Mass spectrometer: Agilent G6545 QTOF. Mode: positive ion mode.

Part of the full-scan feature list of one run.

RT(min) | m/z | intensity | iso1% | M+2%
3.48 | 604.142 | 3.4e3 | 45 | -
3.49 | 387.199 | 6.1e3 | 20 | -
3.49 | 154.123 | 5.4e3 | - | -
3.49 | 581.184 | 5.3e3 | - | -
3.49 | 591.255 | 5.2e3 | 40 | -
3.49 | 703.220 | 4.4e3 | 47 | -
3.49 | 473.103 | 2.9e3 | - | -
3.49 | 851.309 | 2.7e3 | 63 | -
3.49 | 501.100 | 8.3e3 | 33 | -
3.49 | 575.230 | 7.9e3 | - | -
3.49 | 317.066 | 6.0e3 | - | -
3.49 | 427.194 | 5.6e3 | - | -
3.49 | 443.156 | 4.9e3 | - | -
3.49 | 617.085 | 3.6e3 | 37 | -
3.49 | 773.264 | 3.4e3 | 45 | -
3.50 | 601.117 | 1.5e4 | 31 | -
3.50 | 331.082 | 1.3e4 | - | -
3.50 | 568.218 | 5.8e3 | 39 | -
3.50 | 735.268 | 4.6e3 | 30 | -
3.50 | 186.008 | 4.3e3 | - | -
3.50 | 917.337 | 4.1e3 | 50 | 42
3.50 | 513.101 | 3.4e3 | - | -
3.50 | 931.225 | 3.1e3 | - | -
3.51 | 521.128 | 1.4e4 | 28 | -
3.51 | 461.179 | 1.4e4 | 22 | -
3.51 | 579.219 | 5.4e3 | 42 | -
3.51 | 273.076 | 5.2e3 | - | -
3.51 | 986.344 | 3.0e3 | - | -
3.51 | 1009.340 | 3.0e3 | - | -
3.51 | 677.206 | 2.8e3 | - | -
3.52 | 899.215 | 1.7e4 | 47 | 23
3.52 | 875.330 | 1.4e4 | 46 | 15
3.52 | 624.205 | 1.3e4 | 38 | 11
3.52 | 381.273 | 1.1e4 | 21 | -
3.52 | 514.208 | 8.6e3 | 37 | -
3.52 | 541.101 | 7.8e3 | 30 | -
3.52 | 440.249 | 7.3e3 | 24 | -
3.52 | 182.518 | 5.5e3 | - | -
3.52 | 476.237 | 4.6e3 | 38 | -
3.52 | 543.108 | 4.6e3 | 31 | -
3.52 | 258.244 | 4.5e3 | - | -
3.52 | 403.100 | 4.3e3 | - | -
3.52 | 533.247 | 3.9e3 | - | -
3.52 | 769.268 | 3.8e3 | 52 | -
3.52 | 341.011 | 3.5e3 | - | -
3.52 | 325.037 | 2.8e3 | - | -
3.53 | 235.045 | 2.0e4 | 24 | -
3.53 | 519.113 | 1.9e4 | 25 | -
3.53 | 288.290 | 1.3e4 | 19 | -
3.53 | 154.018 | 1.3e4 | 18 | -
3.53 | 560.249 | 1.1e4 | - | -
3.53 | 531.059 | 9.9e3 | 30 | 14
3.53 | 359.291 | 9.8e3 | 22 | -
3.53 | 734.266 | 9.8e3 | - | -
3.53 | 226.062 | 9.2e3 | - | -
3.53 | 546.270 | 8.6e3 | 33 | -
3.53 | 254.058 | 8.5e3 | - | -
3.53 | 291.062 | 7.1e3 | - | -
3.53 | 174.531 | 7.1e3 | - | -
3.53 | 271.062 | 6.2e3 | - | -
3.53 | 459.220 | 5.6e3 | - | -
3.53 | 450.108 | 5.2e3 | 42 | -
3.53 | 519.233 | 4.9e3 | - | -
3.53 | 685.248 | 4.4e3 | 41 | -
3.53 | 213.091 | 4.3e3 | - | -
3.53 | 288.055 | 3.8e3 | 53 | -
3.53 | 775.291 | 3.5e3 | - | -
3.53 | 1001.231 | 3.3e3 | 51 | 54
3.53 | 711.178 | 3.0e3 | - | -
3.53 | 827.237 | 3.0e3 | - | -
3.53 | 515.087 | 1.3e4 | 23 | -
3.53 | 267.121 | 8.9e3 | 18 | -
3.53 | 915.231 | 8.7e3 | 45 | -
3.53 | 525.158 | 5.5e3 | - | -
3.53 | 303.086 | 4.2e3 | - | -
3.53 | 331.139 | 4.0e3 | - | -
3.53 | 275.139 | 3.4e3 | - | -
3.53 | 331.210 | 3.1e3 | - | -
3.54 | 485.106 | 1.5e4 | - | -
3.54 | 255.065 | 5.1e3 | - | -
3.54 | 480.150 | 4.6e3 | - | -
3.55 | 455.225 | 9.4e3 | 26 | -
3.55 | 251.040 | 4.3e3 | - | -
3.55 | 577.275 | 3.8e3 | - | -
3.55 | 241.205 | 3.7e3 | - | -
3.55 | 487.084 | 3.5e3 | - | -
3.55 | 343.296 | 3.0e3 | - | -
3.55 | 139.039 | 2.9e3 | - | -
3.56 | 447.157 | 6.7e3 | - | -
3.56 | 587.224 | 6.3e3 | - | -
3.56 | 371.664 | 6.0e3 | 52 | -
3.56 | 610.169 | 5.6e3 | 31 | -
3.56 | 634.134 | 4.8e3 | 35 | 47
3.56 | 596.163 | 4.6e3 | 39 | -
3.57 | 491.369 | 3.5e3 | 40 | -
3.58 | 300.279 | 1.9e4 | 50 | -
3.58 | 641.110 | 9.5e3 | 39 | -
3.58 | 329.043 | 5.4e3 | 40 | -
3.58 | 657.078 | 5.3e3 | 33 | -
3.58 | 673.048 | 4.3e3 | 36 | -
3.58 | 175.039 | 3.1e3 | - | -
3.58 | 792.253 | 1.4e4 | 40 | 20
3.58 | 599.548 | 1.3e4 | 41 | 9
3.58 | 300.233 | 7.5e3 | - | -
3.58 | 502.301 | 7.0e3 | - | -
3.58 | 557.127 | 6.9e3 | 28 | 26
3.58 | 552.168 | 6.8e3 | 27 | -
3.58 | 287.091 | 6.2e3 | 17 | -
3.58 | 535.144 | 5.2e3 | 32 | -
3.58 | 153.055 | 4.1e3 | - | -
3.59 | 531.113 | 5.1e3 | 30 | -
3.59 | 337.734 | 4.8e3 | 45 | -
3.59 | 547.144 | 4.7e3 | - | -
3.59 | 537.160 | 3.8e3 | 29 | -
3.59 | 900.364 | 3.0e3 | 52 | -
3.60 | 533.129 | 7.3e3 | 36 | -
3.60 | 270.134 | 3.9e3 | 26 | -
3.60 | 244.216 | 3.8e3 | - | -
3.60 | 674.459 | 3.5e3 | 44 | -
3.60 | 140.144 | 2.8e3 | - | -
3.61 | 123.044 | 1.1e4 | - | -
3.61 | 144.102 | 6.2e3 | - | -
3.62 | 573.095 | 1.7e4 | 25 | -
3.62 | 568.098 | 1.3e4 | 67 | -
3.62 | 286.048 | 1.2e4 | 21 | -
3.62 | 612.120 | 4.6e3 | 45 | 29
3.62 | 501.071 | 3.0e3 | - | -
3.62 | 339.018 | 2.8e3 | - | -
3.63 | 314.553 | 1.6e4 | 31 | -
3.63 | 591.092 | 1.4e4 | 29 | -
3.63 | 643.066 | 3.9e3 | - | -
3.63 | 241.050 | 3.8e3 | - | -
3.63 | 229.050 | 3.5e3 | - | -
3.63 | 607.177 | 3.5e3 | - | -
3.63 | 863.408 | 2.8e3 | 63 | -
3.63 | 628.097 | 1.4e4 | 34 | 10
3.63 | 292.202 | 9.4e3 | 24 | -
3.63 | 287.008 | 5.9e3 | - | -
3.63 | 269.045 | 3.7e3 | - | -
3.63 | 892.396 | 3.5e3 | 47 | 33
3.64 | 302.270 | 7.0e3 | 25 | -
3.64 | 432.259 | 4.9e3 | 24 | -
3.64 | 243.018 | 3.2e3 | - | -
3.64 | 486.123 | 3.0e3 | - | -
3.65 | 632.119 | 7.8e3 | 36 | -
3.65 | 656.197 | 6.3e3 | 33 | -
3.65 | 314.185 | 4.5e3 | 30 | -
3.65 | 579.134 | 4.2e3 | 31 | -
3.66 | 585.060 | 5.0e3 | 44 | -
3.66 | 329.281 | 5.0e3 | - | -
3.66 | 293.032 | 4.8e3 | 47 | -
3.66 | 593.090 | 3.9e3 | - | -
3.67 | 385.140 | 8.3e3 | 28 | -
3.68 | 431.189 | 5.1e3 | 26 | 23
3.68 | 416.265 | 3.2e3 | 33 | -
3.68 | 402.176 | 1.1e4 | 23 | -
3.68 | 407.131 | 8.8e3 | 21 | -
3.68 | 359.729 | 5.0e3 | - | -
3.69 | 119.086 | 9.5e3 | 15 | -
3.69 | 448.291 | 5.1e3 | 30 | -
3.69 | 648.114 | 3.0e3 | - | -
3.70 | 584.213 | 1.1e4 | 36 | -
3.70 | 565.120 | 3.7e3 | 38 | -
3.71 | 332.134 | 1.7e4 | 17 | -
3.71 | 565.188 | 4.9e3 | 32 | -
3.71 | 305.584 | 4.9e3 | 36 | -
3.71 | 823.423 | 4.1e3 | 45 | -
3.71 | 364.118 | 4.1e3 | - | -
3.72 | 510.234 | 7.9e3 | 33 | -
3.72 | 126.092 | 6.4e3 | - | -
3.72 | 716.126 | 5.4e3 | - | -
3.72 | 624.147 | 4.4e3 | 39 | -
3.72 | 617.082 | 3.7e3 | 45 | -
3.72 | 485.076 | 3.6e3 | 31 | -
3.72 | 645.218 | 3.5e3 | - | -
3.72 | 668.194 | 3.0e3 | 49 | -
3.72 | 658.171 | 3.0e3 | - | -
3.73 | 674.254 | 3.1e3 | 41 | -
3.73 | 635.175 | 3.1e3 | 51 | -
3.73 | 277.048 | 3.0e3 | - | -
3.73 | 624.205 | 1.1e4 | 37 | -
3.73 | 841.252 | 4.8e3 | 48 | -
3.73 | 635.259 | 3.5e3 | 51 | -
3.74 | 548.212 | 5.8e3 | 36 | -
3.74 | 610.223 | 4.6e3 | 35 | -
3.74 | 438.248 | 3.2e3 | - | -
3.75 | 580.216 | 9.1e3 | 39 | -
3.75 | 549.375 | 6.5e3 | 28 | -
3.75 | 137.060 | 4.6e3 | - | -
3.75 | 691.143 | 4.5e3 | 45 | 22
3.75 | 271.096 | 3.5e3 | - | -
3.76 | 886.291 | 1.6e4 | 55 | 17
3.76 | 504.237 | 7.7e3 | 32 | -
3.76 | 190.945 | 3.2e3 | - | -
3.77 | 894.294 | 4.7e3 | 54 | -
3.77 | 871.240 | 3.6e3 | - | -
3.77 | 643.305 | 3.3e3 | 43 | -
3.77 | 285.039 | 3.2e3 | - | -
3.77 | 591.126 | 2.9e3 | 50 | -
3.78 | 300.063 | 1.4e4 | - | -
